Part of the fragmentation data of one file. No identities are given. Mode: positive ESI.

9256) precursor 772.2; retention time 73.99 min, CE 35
> 30 %: 710.7,760.2,762.7
5–30 %: 534.4,553.0,596.5,605.4,644.6,647.6,652.9,653.6,661.9,690.8,699.2,713.0,728.7,753.6,754.5,755.7,756.5,757.3,758.3
≤ 5 %: 465.4,594.7,603.5,638.7,639.5,686.4,689.2,697.4,698.4,708.4,711.7,752.7,759.3,761.3

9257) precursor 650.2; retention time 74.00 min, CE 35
> 30 %: 583.3,634.8,637.6,640.5
5–30 %: 440.0,450.8,479.1,491.3,521.2,530.4,560.9,561.7,563.2,566.0,567.7,571.8,574.1,579.0,580.6,581.3,584.8,588.4,590.6,604.9,605.7,606.7,607.6,608.6,630.6,631.4,632.3,633.5,634.2,638.4,639.5,641.5

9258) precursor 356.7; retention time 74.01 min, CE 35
> 30 %: 286.1,311.9,313.0,330.9,338.4,339.2,344.9,356.8
5–30 %: 228.9,247.9,267.9,281.5,282.6,284.1,285.0,287.0,291.0,296.1,298.0,300.1,301.2,310.8,314.0,315.1,315.9,320.4,329.0,330.0,333.0,337.3,341.7,346.0,346.9,347.5,352.9,353.8

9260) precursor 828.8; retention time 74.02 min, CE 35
> 30 %: 327.3,396.2,475.4,493.1,509.2,510.3,623.6,624.4,625.5,641.5,661.5,662.4,810.7,811.5
5–30 %: 299.2,339.3,351.2,371.4,379.3,414.1,425.0,476.3,482.6,527.3,578.4,596.3,605.9,606.7,613.5,642.4,753.3,761.4,772.3,785.2,816.5,817.7

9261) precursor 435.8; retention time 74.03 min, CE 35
> 30 %: 332.0,346.0,362.7,363.7,391.9,417.3,418.2,419.6,426.4,427.0,428.0,435.9
5–30 %: 268.7,309.2,317.3,323.4,331.3,349.5,362.0,365.7,368.3,377.0,378.2,379.2,380.1,381.2,390.7,393.0,394.4,407.9,409.9,410.9,412.8,420.6,421.4,429.7

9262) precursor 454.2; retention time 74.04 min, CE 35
> 30 %: 262.2,288.1,306.1,363.8,390.1
5–30 %: 212.0,219.9,223.9,242.0,260.0,276.1,278.0,280.1,318.2,330.1,333.8,346.2,364.8,378.2,380.5,381.5,393.8,397.7,408.2,409.0,410.1,411.2,425.7,435.6,436.4,437.1,439.0,442.4,443.3,445.0,454.0

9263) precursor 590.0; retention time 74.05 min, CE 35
> 30 %: 461.1,510.3,518.3,546.1,547.0,562.9,571.5,574.8,575.7,577.3,578.1,579.3,580.3,581.0
5–30 %: 358.3,377.2,412.0,427.3,454.0,471.6,475.3,476.4,480.4,497.3,498.8,501.8,502.5,515.0,524.2,529.3,532.9,544.8,547.7,570.0,572.4,590.1

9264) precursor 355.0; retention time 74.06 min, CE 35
> 30 %: 284.8,311.0,331.8,337.1,340.3,344.8,354.8
5–30 %: 227.1,246.9,265.0,267.0,281.0,282.0,282.9,291.0,296.2,300.4,301.1,310.1,313.0,313.8,315.1,326.9,327.8,328.7,329.8,330.8,336.3,338.1,342.8,344.1,345.8,346.8,349.6,351.7,352.7

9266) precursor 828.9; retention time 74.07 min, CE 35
> 30 %: 327.2,396.4,414.4,475.4,476.3,493.4,510.4,527.4,606.3,607.5,623.4,624.5,625.4,641.4,661.4,662.4,810.9,811.8
5–30 %: 322.1,339.2,379.2,464.2,492.5,494.3,509.4,578.4,579.3,595.2,596.4,642.6,643.3,736.5,737.6,754.7,817.2,819.8

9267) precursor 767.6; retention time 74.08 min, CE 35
> 30 %: 475.4,519.4,565.4,639.0,661.5,682.3,749.9
5–30 %: 260.2,349.1,359.1,370.2,371.3,387.1,388.3,456.3,473.2,474.4,484.2,491.4,501.3,502.3,508.5,639.9,643.5,652.8,673.8,685.5,722.8,746.7,748.8,752.3,753.3,754.3,755.3,757.3,759.0

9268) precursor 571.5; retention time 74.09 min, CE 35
> 30 %: 371.3
5–30 %: 324.2,561.2
≤ 5 %: 202.1,284.3,331.2,349.1,350.0,397.2,402.4,453.4,461.2,507.2,508.4,509.2,526.6,551.8,553.2,554.3,555.1,556.0,559.8

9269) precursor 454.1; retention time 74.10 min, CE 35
> 30 %: 262.0,288.0,306.1,363.9
5–30 %: 187.9,212.0,219.9,223.8,241.9,260.0,276.1,277.9,279.8,304.1,318.1,335.9,346.0,360.0,378.1,380.1,381.2,381.8,390.1,393.3,394.2,397.8,408.2,409.0,410.0,425.5,435.3,436.1,438.8,444.5,445.6,453.7

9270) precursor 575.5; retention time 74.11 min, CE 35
> 30 %: 532.4,559.5,563.4,565.3
5–30 %: 322.4,339.9,341.1,354.7,355.4,467.9,469.1,508.3,509.1,511.0,516.0,517.0,531.8,554.8,555.8,557.5,558.4,560.5,561.3,566.7
≤ 5 %: 332.2,345.3,453.1,460.3,498.1,499.4,503.3,507.1,512.1,514.3,517.9,556.8

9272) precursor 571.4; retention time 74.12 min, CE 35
> 30 %: 371.3
5–30 %: 324.3
≤ 5 %: 202.1,284.2,331.2,349.4,397.3,402.3,453.4,508.5,526.4,527.8,553.4,554.6,555.5,559.3,560.9

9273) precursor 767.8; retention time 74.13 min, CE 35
> 30 %: 475.4,565.6,661.5,682.6,750.2
5–30 %: 260.2,349.2,359.1,387.3,388.3,439.4,456.3,474.4,476.4,484.3,491.4,501.3,502.3,508.3,519.3,597.1,638.9,639.6,643.5,653.0,674.1,746.7,749.5,753.1,755.1,755.9,758.6
≤ 5 %: 258.3,503.3,644.6,751.3

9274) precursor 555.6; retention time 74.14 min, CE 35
> 30 %: 538.3
5–30 %: 177.1,207.5,221.0,229.7,243.1,251.5,265.0,273.5,295.6,309.1,317.5,339.5,382.2,383.6,405.7,427.6,471.9,480.6,493.7,494.3,537.5,540.6,543.7,546.0
≤ 5 %: 198.9,353.2,361.6,407.2,511.9,512.8,536.5,539.5,542.8,544.7,546.8

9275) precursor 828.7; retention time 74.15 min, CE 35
> 30 %: 327.2,396.1,475.3,493.3,509.3,510.2,527.4,578.3,606.4,623.4,624.5,625.5,641.5,661.6,662.7,810.7,811.6
5–30 %: 299.2,339.3,379.0,388.3,397.5,414.5,476.4,492.7,494.5,499.4,511.3,595.3,596.4,607.5,642.5,643.6,813.0,816.7,819.9

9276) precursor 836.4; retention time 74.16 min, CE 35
> 30 %: 341.2,410.4,475.5,507.4,541.5,620.4,637.6,638.4,639.5,655.5,656.5,661.4,818.4
5–30 %: 323.3,342.2,353.3,371.3,393.2,411.3,428.3,476.5,478.2,523.4,524.4,542.5,610.5,621.6,640.7,662.5,663.5,722.5,753.8,762.8,772.7,819.4,827.1

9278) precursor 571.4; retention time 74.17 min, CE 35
> 30 %: 371.2
5–30 %: 202.0,324.2
≤ 5 %: 284.3,331.2,349.3,397.3,402.2,453.3,508.6,554.8,559.1,561.0,561.7

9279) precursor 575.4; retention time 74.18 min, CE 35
> 30 %: 532.2,559.5,560.5,563.4,565.4
5–30 %: 322.3,339.8,341.0,354.7,355.5,453.0,467.8,468.4,504.1,507.4,508.4,509.1,510.0,511.1,516.3,517.2,531.3,554.4,555.7,556.8,557.5,558.5,561.5,564.8
≤ 5 %: 345.3,422.2,460.5,497.4,499.3,513.1,514.1

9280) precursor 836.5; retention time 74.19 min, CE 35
> 30 %: 341.3,410.2,475.4,524.3,620.4,637.4,638.4,639.6,655.5,656.4,661.5,662.6,818.3
5–30 %: 336.2,342.3,353.2,393.2,428.4,476.4,507.3,513.5,523.5,525.3,541.4,542.5,592.2,610.4,621.5,722.5,754.6,772.5,773.7,819.1,820.9,826.5,827.2

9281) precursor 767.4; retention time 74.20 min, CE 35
> 30 %: 475.4,661.5,682.5,749.9
5–30 %: 258.1,260.3,349.2,359.1,387.1,388.3,456.2,457.3,474.3,484.2,485.3,491.4,501.2,502.3,508.4,519.5,565.4,581.8,638.7,643.4,673.4,681.7,703.1,722.7,748.9,750.6,751.6,752.6,754.2,755.2,757.6,758.7

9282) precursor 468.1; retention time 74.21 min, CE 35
> 30 %: 320.0,377.9,408.2
5–30 %: 242.0,301.8,363.8,389.7,393.8,395.1,395.8,409.0,423.9,425.2,449.4,450.2,451.3,453.3,456.1,458.9,467.7
≤ 5 %: 173.9,188.0,259.9,283.6,323.8,332.9,349.8,397.1,404.1,423.1,426.3,427.1,441.4,442.8,444.6,452.1

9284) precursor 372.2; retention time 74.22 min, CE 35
> 30 %: 326.8,328.2,344.8,353.9,363.0,372.0
5–30 %: 260.5,300.0,300.8,302.0,303.2,305.7,310.2,312.1,317.2,319.8,323.4,329.2,330.0,331.1,332.2,334.1,345.7,346.9,347.8,348.8,349.8,355.1,357.1,359.3,360.3,360.9,362.0,364.7,365.8,369.0

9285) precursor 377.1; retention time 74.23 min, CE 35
> 30 %: 306.0,332.9,333.9,359.0,367.8
5–30 %: 251.1,286.9,288.0,289.8,302.9,304.0,304.9,307.7,309.0,310.3,313.1,314.1,317.2,318.9,320.5,322.8,331.8,335.9,340.9,348.8,349.7,350.7,351.7,353.7,360.2,363.5,365.5,366.3,368.7,374.4,377.1

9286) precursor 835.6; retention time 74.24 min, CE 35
> 30 %: 341.3,475.4,541.4,620.5,638.4,655.5,661.6,818.2
5–30 %: 336.3,342.4,353.2,393.2,410.3,428.5,476.4,490.3,507.4,523.1,524.1,592.5,621.4,637.3,639.5,656.5,662.6,722.8,771.9,772.7,773.3,790.6,817.5,819.0,821.5,822.4,824.7,826.4

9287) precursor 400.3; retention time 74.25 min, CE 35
> 30 %: 283.7,325.3,326.5,337.0,340.6,342.2,356.0,356.9,375.7,382.3,383.2,385.2,390.6,397.2,400.2
5–30 %: 282.2,289.7,305.9,327.9,334.8,337.9,339.6,344.0,346.0,350.4,351.6,354.5,360.5,361.3,373.0,373.8,376.8,384.4,386.1,387.6,389.8

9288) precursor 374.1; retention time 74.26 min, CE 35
> 30 %: 300.2,331.2,349.9,356.1
5–30 %: 245.9,254.1,289.7,301.8,313.1,315.7,316.9,318.1,319.0,328.6,330.1,333.9,338.5,340.9,345.4,346.9,347.9,348.9,351.7,357.4,359.1,361.3,362.1,362.9,363.9,364.8,365.9,367.3,369.0,369.6,370.7,371.7

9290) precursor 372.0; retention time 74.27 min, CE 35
> 30 %: 326.9,353.4,354.3,359.8,362.9,369.2,371.8
5–30 %: 202.1,245.7,284.0,287.0,295.9,298.1,300.0,304.8,307.7,312.1,314.0,315.0,315.9,317.9,328.0,328.8,329.9,330.8,343.9,344.7,345.8,346.9,347.7,348.6,351.7,356.5,360.6,362.1,365.7

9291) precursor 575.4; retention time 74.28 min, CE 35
> 30 %: 532.1,559.5,565.3
5–30 %: 322.4,339.8,341.1,354.7,355.4,468.0,499.6,508.4,509.0,512.2,516.4,517.6,531.5,532.9,554.6,555.6,556.3,557.3,558.6,560.6,561.2,563.2,564.0,566.5
≤ 5 %: 345.5,372.3,453.6,469.1,498.2,502.6,507.4,511.1,513.4

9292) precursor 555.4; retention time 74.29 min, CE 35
> 30 %: 538.2
5–30 %: 221.0,229.6,243.1,251.5,265.1,273.5,295.5,317.6,339.4,382.2,405.6,411.2,480.8,493.9,536.8,540.1,545.7
≤ 5 %: 177.1,198.9,207.6,309.1,361.6,381.4,383.5,407.1,427.6,471.9,482.5,497.2,511.2,512.1,539.1,542.9,544.6,546.5

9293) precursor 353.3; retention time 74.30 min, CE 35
> 30 %: 309.0,329.9,335.3,343.8,347.5,353.0
5–30 %: 227.0,235.0,243.4,262.8,279.0,280.7,284.1,291.0,293.1,296.9,297.6,298.7,307.8,310.0,310.9,311.9,312.9,324.8,326.0,326.8,327.9,329.0,330.8,336.1,338.5,341.4,342.8,344.8,350.2,351.0

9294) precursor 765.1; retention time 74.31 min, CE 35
> 30 %: 749.8,753.3
5–30 %: 410.2,411.1,496.4,580.6,605.5,625.3,633.3,646.5,655.5,676.9,679.4,683.1,687.0,689.8,691.3,693.2,695.5,696.7,697.6,698.4,699.2,702.0,702.8,703.7,704.6,720.5,721.3,744.7,746.4,747.3,748.9,750.5,752.3,755.4

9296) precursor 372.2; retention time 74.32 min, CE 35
> 30 %: 326.8,328.2,344.8,347.7,348.7,354.0,362.8
5–30 %: 246.1,283.8,288.3,298.3,300.8,301.9,304.0,306.3,310.2,314.2,316.3,329.2,331.8,343.7,346.0,346.8,351.2,353.4,355.1,356.7,357.6,359.3,360.2,363.8,365.2,366.0,366.8,369.0,370.2

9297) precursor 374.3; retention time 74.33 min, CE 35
> 30 %: 226.0,300.1,314.3,318.0,330.0,330.9,332.0,345.8,346.8,347.8,349.0,351.2,356.1,357.1,359.7,361.8,364.9,365.7,371.3,374.0
5–30 %: 242.1,248.0,291.1,300.9,301.9,308.8,321.0,328.8,332.9,333.9,336.8,362.9,364.2,366.8,368.9,369.7

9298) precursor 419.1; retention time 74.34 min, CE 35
> 30 %: 345.2,360.8,362.2,374.0,374.8,376.0,400.3,401.4,409.3
5–30 %: 161.0,217.8,274.1,300.3,307.8,328.8,332.7,340.6,343.5,352.8,359.2,360.2,363.1,364.3,377.1,378.1,390.8,392.3,393.0,395.0,402.3,404.6,407.3,410.3,412.4,413.1,416.0

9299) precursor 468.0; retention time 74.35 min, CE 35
> 30 %: 320.0,408.1
5–30 %: 241.8,301.8,377.9,390.0,394.4,395.5,409.0,422.8,423.9,425.4,426.8,449.5,450.2,451.2,452.9,458.7,459.5,467.7
≤ 5 %: 174.0,187.9,211.8,233.9,260.1,339.9,363.6,380.2,388.5,393.4,403.8,405.2,444.7,448.0,453.6,458.1

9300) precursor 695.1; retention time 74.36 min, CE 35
> 30 %: 686.0
5–30 %: 340.3,473.4,510.1,532.6,537.2,546.1,555.7,566.4,574.6,576.2,604.6,612.6,613.7,616.9,620.5,622.5,630.1,632.5,635.8,636.5,650.2,676.6,677.5,679.6,681.4,682.5,683.3,684.8
≤ 5 %: 257.8,453.4,540.5,570.4,575.4,588.6,631.8

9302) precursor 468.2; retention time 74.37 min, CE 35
> 30 %: 320.1,408.1
5–30 %: 241.9,301.8,323.8,378.1,390.0,394.0,395.2,409.0,423.0,423.9,425.1,450.1,452.8
≤ 5 %: 173.9,187.9,260.0,335.9,364.0,378.9,396.1,399.6,410.0,426.1,434.1,439.6,444.7,451.5,453.8,456.3,457.3,458.5,459.1,460.2,465.7

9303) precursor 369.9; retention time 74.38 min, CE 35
> 30 %: 242.9,281.1,296.2,297.5,299.6,309.4,312.7,313.9,318.7,325.1,326.1,326.8,328.0,342.0,343.9,344.7,346.8,351.3,352.2,355.0,356.0,358.3,360.5,361.1,363.4,366.6,367.7,370.1
5–30 %: 240.9,295.4,298.8,310.6,311.5,317.6,345.8,357.7
